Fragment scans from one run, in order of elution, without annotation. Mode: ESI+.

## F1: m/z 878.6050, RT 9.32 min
masses = np.array([220.0368, 304.0807, 575.5042, 576.5074, 577.5099, 794.5338, 795.5366, 842.5560, 843.5549, 860.5630])
heights = np.array([4, 8, 100, 45, 9, 19, 10, 9, 4, 8])

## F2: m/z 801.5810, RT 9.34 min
masses = np.array([184.0733, 185.0764, 782.5687, 783.5716, 784.5791, 785.5841, 786.5928])
heights = np.array([100, 7, 70, 55, 31, 9, 4])

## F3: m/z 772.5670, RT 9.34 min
masses = np.array([184.0738, 259.2051, 333.2428, 335.2582, 611.4662, 612.4694, 755.5067, 756.5507, 757.5564, 758.5682])
heights = np.array([100, 7, 7, 17, 47, 18, 6, 22, 9, 44])

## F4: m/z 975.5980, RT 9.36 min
masses = np.array([974.5595, 975.5648, 975.6619, 975.7149])
heights = np.array([1, 100, 2, 1])

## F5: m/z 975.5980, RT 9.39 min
masses = np.array([974.5463, 975.4581, 975.5642, 975.6578])
heights = np.array([1, 1, 100, 2])

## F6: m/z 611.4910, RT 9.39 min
masses = np.array([241.1932, 259.2057, 261.2226, 333.2420, 335.2583, 336.2630, 519.4185, 537.4280, 593.4572, 594.4604])
heights = np.array([32, 63, 17, 64, 100, 26, 26, 25, 73, 32])

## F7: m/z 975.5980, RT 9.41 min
masses = np.array([974.5482, 975.4664, 975.5644, 975.6562])
heights = np.array([2, 1, 100, 3])

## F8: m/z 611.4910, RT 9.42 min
masses = np.array([241.1944, 259.2049, 261.2203, 333.2420, 335.2582, 336.2620, 519.4186, 537.4324, 593.4559, 594.4603])
heights = np.array([29, 75, 25, 68, 100, 25, 32, 20, 82, 36])

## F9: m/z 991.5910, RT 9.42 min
masses = np.array([865.4556, 866.4561, 904.5140, 905.4871, 906.4940, 945.5175, 946.5202, 947.5195, 973.5496, 974.5508])
heights = np.array([27, 14, 23, 66, 38, 100, 66, 19, 52, 38])

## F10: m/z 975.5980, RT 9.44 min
masses = np.array([974.5484, 975.4766, 975.5648, 975.6595])
heights = np.array([3, 1, 100, 2])

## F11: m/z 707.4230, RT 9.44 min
masses = np.array([706.4968, 706.5395, 707.3153, 707.3972, 707.4879])
heights = np.array([1, 1, 1, 100, 5])

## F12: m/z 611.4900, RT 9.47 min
masses = np.array([241.1934, 259.2057, 261.2206, 333.2426, 335.2568, 336.2604, 519.4189, 537.4316, 593.4592, 594.4580])
heights = np.array([25, 72, 22, 61, 100, 18, 25, 17, 85, 40])

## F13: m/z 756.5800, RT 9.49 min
masses = np.array([184.0740, 185.0768])
heights = np.array([100, 5])

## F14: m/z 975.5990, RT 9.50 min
masses = np.array([973.5519])
heights = np.array([100])

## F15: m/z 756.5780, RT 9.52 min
masses = np.array([184.0737, 185.0771])
heights = np.array([100, 5])

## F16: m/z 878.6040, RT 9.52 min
masses = np.array([220.0377, 304.0787, 575.5032, 576.5070, 577.5095, 794.5325, 795.5351, 842.5541, 843.5565, 860.5604])
heights = np.array([5, 9, 100, 43, 9, 19, 10, 8, 5, 10])

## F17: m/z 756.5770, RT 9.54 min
masses = np.array([184.0739, 185.0772])
heights = np.array([100, 5])

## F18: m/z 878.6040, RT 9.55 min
masses = np.array([220.0366, 304.0804, 575.5032, 576.5069, 577.5105, 794.5308, 795.5336, 842.5510, 860.5621, 861.5651])
heights = np.array([5, 8, 100, 41, 9, 20, 10, 9, 8, 5])

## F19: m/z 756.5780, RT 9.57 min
masses = np.array([184.0738, 185.0765])
heights = np.array([100, 5])

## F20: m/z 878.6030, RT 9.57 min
masses = np.array([286.0697, 304.0788, 575.5031, 576.5071, 577.5109, 794.5332, 795.5347, 842.5513, 860.5610, 861.5627])
heights = np.array([5, 9, 100, 42, 9, 21, 10, 9, 9, 5])

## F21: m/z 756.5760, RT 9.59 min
masses = np.array([184.0740, 185.0766])
heights = np.array([100, 5])

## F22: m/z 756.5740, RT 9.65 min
masses = np.array([184.0742, 185.0774])
heights = np.array([100, 5])

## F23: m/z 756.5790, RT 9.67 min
masses = np.array([184.0741, 185.0770])
heights = np.array([100, 6])

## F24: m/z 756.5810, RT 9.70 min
masses = np.array([184.0741, 185.0768])
heights = np.array([100, 6])

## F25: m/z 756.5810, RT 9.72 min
masses = np.array([184.0741, 185.0770])
heights = np.array([100, 6])

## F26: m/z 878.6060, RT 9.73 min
masses = np.array([220.0383, 304.0793, 575.5040, 576.5070, 577.5110, 794.5325, 795.5363, 842.5550, 860.5646, 861.5693])
heights = np.array([4, 9, 100, 42, 9, 21, 11, 8, 9, 5])

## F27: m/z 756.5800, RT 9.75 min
masses = np.array([184.0741, 185.0767])
heights = np.array([100, 6])

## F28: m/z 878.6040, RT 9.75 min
masses = np.array([220.0366, 304.0793, 575.5039, 576.5071, 577.5096, 794.5334, 795.5355, 842.5548, 843.5579, 860.5631])
heights = np.array([5, 8, 100, 42, 9, 20, 10, 9, 5, 9])

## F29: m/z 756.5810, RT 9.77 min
masses = np.array([184.0741, 185.0770])
heights = np.array([100, 6])

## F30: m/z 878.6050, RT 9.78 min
masses = np.array([286.0683, 304.0806, 575.5036, 576.5068, 577.5107, 794.5328, 795.5350, 842.5544, 843.5544, 860.5652])
heights = np.array([5, 9, 100, 44, 10, 20, 11, 8, 5, 10])

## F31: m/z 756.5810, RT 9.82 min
masses = np.array([184.0740, 185.0769])
heights = np.array([100, 5])

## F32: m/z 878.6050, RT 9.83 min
masses = np.array([286.0688, 304.0798, 575.5032, 576.5067, 577.5090, 794.5320, 795.5345, 842.5531, 860.5634, 861.5668])
heights = np.array([4, 9, 100, 42, 9, 21, 11, 8, 9, 5])

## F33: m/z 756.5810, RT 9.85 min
masses = np.array([184.0739, 185.0764])
heights = np.array([100, 5])

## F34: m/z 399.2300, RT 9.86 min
masses = np.array([57.0691, 156.1378, 185.0816, 199.0757, 243.0708, 283.2620, 296.2960, 311.2931, 357.1498, 358.1505])
heights = np.array([58, 100, 43, 80, 54, 56, 100, 55, 44, 42])

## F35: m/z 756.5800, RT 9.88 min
masses = np.array([184.0742, 185.0772])
heights = np.array([100, 6])

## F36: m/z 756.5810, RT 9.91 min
masses = np.array([184.0739, 185.0767])
heights = np.array([100, 6])

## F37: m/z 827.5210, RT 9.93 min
masses = np.array([184.0741, 578.3058, 599.5032, 650.6057, 662.4000, 663.4047, 668.6174, 702.4294, 811.4951, 812.4998])
heights = np.array([100, 48, 21, 21, 70, 24, 36, 22, 68, 35])

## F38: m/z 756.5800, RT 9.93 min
masses = np.array([184.0741, 185.0770])
heights = np.array([100, 6])

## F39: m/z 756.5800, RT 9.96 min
masses = np.array([184.0740, 185.0767])
heights = np.array([100, 6])

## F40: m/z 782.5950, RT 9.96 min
masses = np.array([184.0739, 185.0761])
heights = np.array([100, 5])

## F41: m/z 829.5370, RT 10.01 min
masses = np.array([578.3063, 662.3990, 663.4037, 702.4305, 703.4199, 704.4192, 743.4355, 744.4376, 811.4955, 812.4997])
heights = np.array([31, 56, 20, 100, 75, 25, 50, 23, 89, 50])

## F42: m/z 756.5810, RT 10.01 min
masses = np.array([184.0738, 185.0764])
heights = np.array([100, 6])

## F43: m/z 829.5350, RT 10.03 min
masses = np.array([701.4236, 702.4304, 703.4145, 704.4089, 742.4584, 743.4364, 744.4377, 783.4639, 811.4953, 812.4988])
heights = np.array([19, 96, 100, 29, 23, 83, 36, 36, 61, 35])

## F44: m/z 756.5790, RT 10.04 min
masses = np.array([184.0741, 185.0762])
heights = np.array([100, 6])

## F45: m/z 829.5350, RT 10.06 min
masses = np.array([702.4294, 703.4038, 704.4073, 742.4595, 743.4377, 744.4391, 783.4653, 784.4669, 811.4962, 812.5012])
heights = np.array([20, 80, 33, 41, 100, 46, 64, 33, 42, 24])

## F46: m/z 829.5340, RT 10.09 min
masses = np.array([703.4022, 704.4073, 742.4590, 743.4437, 744.4396, 783.4641, 784.4673, 785.4688, 811.4944, 812.5012])
heights = np.array([46, 18, 27, 32, 13, 100, 50, 14, 38, 23])

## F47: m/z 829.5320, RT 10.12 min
masses = np.array([184.0727, 703.4031, 704.4083, 742.4557, 743.4385, 783.4628, 784.4667, 785.4715, 811.4949, 812.5001])
heights = np.array([17, 28, 10, 14, 22, 100, 45, 14, 36, 24])

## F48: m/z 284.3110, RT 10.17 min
masses = np.array([88.0756, 240.2306])
heights = np.array([68, 100])

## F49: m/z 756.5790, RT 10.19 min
masses = np.array([184.0739, 185.0764])
heights = np.array([100, 6])

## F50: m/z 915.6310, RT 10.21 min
masses = np.array([589.2436, 590.2479, 607.2570, 901.5452])
heights = np.array([100, 28, 19, 19])

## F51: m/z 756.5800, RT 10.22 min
masses = np.array([184.0741, 185.0769])
heights = np.array([100, 6])

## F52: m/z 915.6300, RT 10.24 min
masses = np.array([589.2441, 590.2479, 607.2542, 901.5482])
heights = np.array([100, 27, 27, 17])

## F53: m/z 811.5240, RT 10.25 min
masses = np.array([184.0738, 519.2918, 778.5379, 780.5501, 794.5322])
heights = np.array([100, 10, 10, 16, 14])

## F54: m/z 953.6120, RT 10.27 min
masses = np.array([952.5688, 953.4933, 953.5811, 953.6746])
heights = np.array([1, 1, 100, 6])

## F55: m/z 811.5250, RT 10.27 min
masses = np.array([184.0737, 519.2930])
heights = np.array([100, 18])

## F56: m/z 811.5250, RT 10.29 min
masses = np.array([184.0737, 519.2962, 780.5564])
heights = np.array([100, 21, 15])

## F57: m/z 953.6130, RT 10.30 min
masses = np.array([952.5656, 953.4899, 953.5806, 953.6749])
heights = np.array([2, 1, 100, 7])

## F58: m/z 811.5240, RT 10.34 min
masses = np.array([184.0738, 185.0773, 778.5393, 779.5416, 780.5536, 781.5607, 794.5294, 795.5346])
heights = np.array([100, 5, 8, 4, 19, 9, 10, 5])

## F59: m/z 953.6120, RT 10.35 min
masses = np.array([952.5695, 952.6648, 952.7310, 953.4724, 953.5806, 953.6738])
heights = np.array([9, 1, 1, 1, 100, 12])

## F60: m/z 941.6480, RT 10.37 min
masses = np.array([940.6173, 941.5058, 941.5342, 941.6168, 941.7113])
heights = np.array([1, 1, 1, 100, 3])

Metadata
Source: Camellia sinensis
Material: green tea
Data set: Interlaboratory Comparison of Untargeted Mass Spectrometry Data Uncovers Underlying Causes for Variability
